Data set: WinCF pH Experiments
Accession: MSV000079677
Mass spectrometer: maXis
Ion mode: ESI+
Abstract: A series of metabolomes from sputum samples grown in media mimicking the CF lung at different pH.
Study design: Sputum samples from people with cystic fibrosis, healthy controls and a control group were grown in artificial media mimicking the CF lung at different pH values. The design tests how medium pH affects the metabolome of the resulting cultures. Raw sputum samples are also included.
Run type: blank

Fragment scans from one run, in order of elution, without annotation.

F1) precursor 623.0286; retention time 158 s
# > 33 %
455.9962	540.0084	623.0314
# 8–33 %
131.9572	138.0308	167.9510	214.9892	316.9889	351.9564	354.9488	360.8197	373.9601	391.2770	466.8706	477.9870	481.8758	519.9465	620.8730

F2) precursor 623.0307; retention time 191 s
# > 33 %
477.9959	540.0074	623.0368
# 8–33 %
158.9663	177.0461	301.1358	319.1944	359.0288	440.8804	446.9531	447.1675	480.0759	519.9969	550.8755	557.1684	558.0179	564.0775	572.6692

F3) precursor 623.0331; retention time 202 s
# > 33 %
103.0385	186.9558	235.1027	377.9943	395.9530	417.9657	465.9376	466.7360	476.0215	477.9933	482.4373	537.1961	540.0107	540.4260	592.7664	623.0303
# 8–33 %
136.0641	464.8312

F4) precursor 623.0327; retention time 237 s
# > 33 %
540.0037	623.0363
# 8–33 %
132.9870	146.0950	177.1071	179.1180	252.2639	290.9262	292.9314	337.1948	347.0295	354.8755	424.0204	444.9345	447.0797	455.9962	477.9908	557.9950

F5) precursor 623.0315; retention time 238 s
# > 33 %
540.0034	623.0382
# 8–33 %
213.0817	302.9598	334.9496	354.9538	441.8533	446.8690	447.2683	454.9902	460.8773	461.9149	483.1512	512.3151	540.9998	544.7945	558.0256	611.3658

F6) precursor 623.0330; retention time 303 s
# > 33 %
307.0482	344.9612	381.2246	400.7896	439.8028	540.0079	620.5497	623.0295
# 8–33 %
104.9908	300.2799	331.0131	373.0679	373.2791	383.1365	433.8866	493.1894	512.7140	580.1072

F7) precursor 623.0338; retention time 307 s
# > 33 %
540.0125	541.0223	623.0337
# 8–33 %
190.0237	215.1320	220.9848	295.2043	325.9592	345.1096	353.9654	393.9628	465.0006	477.9848	493.0624	497.0074	510.0315	540.0640	542.1108

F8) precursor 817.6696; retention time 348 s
# > 33 %
184.0702
# 8–33 %
115.0354	168.0514	185.0802	217.0692	297.1301	313.1357	353.2101	366.1379	370.3819	399.1642	417.2883	499.4207	538.8941	568.8595	614.0217	634.1624	682.8210

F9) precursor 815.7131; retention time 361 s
# > 33 %
184.0703
# 8–33 %
104.1110	138.9033	185.0696	185.0912	186.0796	204.0878	239.2454	491.1093	501.3066	552.5092	576.9579	638.5858	656.6193	667.3589	675.5848	732.5901
# ≤ 8 %
290.0733

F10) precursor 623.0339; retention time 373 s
# > 33 %
158.0273	195.0353	307.0178	323.0483	367.2750	439.4146	536.7144	539.9968	623.0306
# 8–33 %
69.8874	231.0462	233.2572	274.9365	321.2221	349.2321	374.8449	396.9835	403.9367

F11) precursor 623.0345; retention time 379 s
# > 33 %
307.2296	312.9165	327.1801	329.2075	348.1029	366.2083	395.9061	429.2866	457.9730	477.9919	499.1316	540.0016	558.0493	623.0415
# 8–33 %
208.0967	328.0256	367.1332	579.1982

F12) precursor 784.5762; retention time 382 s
# > 33 %
184.0739
# 8–33 %
782.5809
# ≤ 8 %
134.8200	184.1136	185.0700	251.1251	292.8254	293.0942	329.2190	358.8667	398.1487	400.9340	502.3575	600.4978	609.1951	723.5667	726.0786	780.5173

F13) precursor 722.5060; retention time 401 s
# > 33 %
133.0855	184.0725
# 8–33 %
134.0943	185.0721	221.1345	301.1445	310.9423	335.2724	337.1147	382.1508	439.4257	542.5137	577.5200	578.5179	579.5265	666.4844	667.4426	720.6644

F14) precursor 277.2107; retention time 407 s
# > 33 %
149.0221
# 8–33 %
119.0886	121.0252	156.9714	164.0450	201.0486
# ≤ 8 %
100.9887	117.0715	136.9326	150.0228	166.0675	174.1348	178.0927

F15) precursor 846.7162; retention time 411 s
# > 33 %
184.0724
# 8–33 %
143.1757	185.0762	204.0873	223.1261	265.2535	446.9561	465.3377	661.6227	829.1653	843.7155
# ≤ 8 %
126.0580	207.0199	245.1005	342.7903	534.8912	616.6098	725.5255

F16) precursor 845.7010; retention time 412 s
# > 33 %
184.0726
# 8–33 %
108.1281	146.9800	185.0785	186.0757	204.0865	206.0572	269.1461	352.2019	455.1418	461.1067	486.7043	492.4705	661.6904	696.5338	725.5584	758.5534
# ≤ 8 %
479.3301

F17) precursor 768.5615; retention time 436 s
# > 33 %
184.0707
# 8–33 %
120.9730	307.1812	341.3129	454.2988	510.5928	544.5341	546.8465	550.3989	603.2677	617.0402	624.5484	626.5420	627.5253	627.6172	694.6998	725.4675	759.6059

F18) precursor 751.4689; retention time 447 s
# > 33 %
184.0727
# 8–33 %
119.0501	126.0463	126.0589	129.0506	164.0123	185.0705	186.0802	187.1112	195.0795	204.0858	205.0961	244.9140	423.3114	607.5470	635.6048	694.4940	748.5956

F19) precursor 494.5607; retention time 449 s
# > 33 %
494.5657
# 8–33 %
140.0886	184.0834	196.9522	240.2736	242.2802	243.2864	258.2747	264.2927	269.3123	282.3149	285.1629	303.1880	317.0980	321.1959	379.2750	398.3619	464.3433

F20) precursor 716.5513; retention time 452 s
# > 33 %
133.0862	177.1119	184.0724	577.5218
# 8–33 %
117.0850	127.1493	161.1195	216.0577	221.1385	241.2514	242.2529	285.2738	286.2764	306.2675	574.4800	575.4998	576.4947	578.5298

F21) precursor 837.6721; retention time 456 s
# > 33 %
184.0725
# 8–33 %
126.0468	127.0598	144.0667	166.0909	168.0607	185.0784	186.0521	204.0838	385.2759	575.5209	579.5540	753.6179	776.6000	778.5919	780.6100	781.5269	833.7264

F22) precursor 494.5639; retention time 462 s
# > 33 %
494.5618
# 8–33 %
110.0985	111.0935	184.0744	242.2673	254.2779	268.9372	292.9471	322.2191	384.1254	466.4144	488.3499	489.9765
# ≤ 8 %
114.1352	125.9999	133.0840	207.0513	487.4717

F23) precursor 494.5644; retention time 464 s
# > 33 %
494.5613
# 8–33 %
111.1102	124.9955	133.0872	140.0603	151.9592	154.1379	167.0374	184.0645	272.2921	319.7368	331.2083	385.8492	389.3008	412.2475	442.3784	447.3466	492.2494

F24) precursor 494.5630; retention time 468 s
# > 33 %
494.5618
# 8–33 %
65.0246	127.1155	142.0265	152.0643	184.0695	207.1681	242.2854	261.2536	270.3065	282.3176	338.1826	365.2608	437.1671	442.3527	445.2462	464.3766	490.5213

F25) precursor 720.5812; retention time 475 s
# > 33 %
184.0715
# 8–33 %
185.0746	577.5182
# ≤ 8 %
265.2529	575.4885	578.5202	579.5262

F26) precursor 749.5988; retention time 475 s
# > 33 %
184.0725
# 8–33 %
138.0523	185.0732	605.5449	606.5468	746.6314
# ≤ 8 %
186.0751	195.1788	204.0811	206.1024	247.2363	264.2309	339.2849	407.2617	494.5625	603.5471	604.5266	694.5035

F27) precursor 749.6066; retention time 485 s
# > 33 %
184.0722
# 8–33 %
185.0760	605.5502
# ≤ 8 %
82.9763	124.9976	128.0432	133.0829	138.0611	149.1304	166.0526	204.0879	366.1337	575.4943	604.5540	606.5493	606.6948	691.1467	749.6051

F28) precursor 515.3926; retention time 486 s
# > 33 %
515.3907
# 8–33 %
111.0518	140.0676	184.0702	193.1934	217.1015	302.1400	321.2213	328.2024	395.0606	418.7149	444.0742	500.3542	512.5612	513.5840
# ≤ 8 %
179.0617	513.0300	513.2371

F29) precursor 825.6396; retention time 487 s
# > 33 %
184.0726
# 8–33 %
185.0745	204.0902	252.2601	264.2659	366.1371	565.5541	646.6132
# ≤ 8 %
124.9958	146.9769	146.9971	186.0740	196.1749	282.2852	487.3716	630.6343	632.6367	810.6879

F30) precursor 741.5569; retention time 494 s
# > 33 %
184.0746	603.5349
# 8–33 %
164.0084	186.0785	264.2596	306.2915	310.3244	480.3380	556.9205	599.4991	600.5208	603.4208	603.6089	604.5266	604.6592	682.4915	683.4994	684.5102
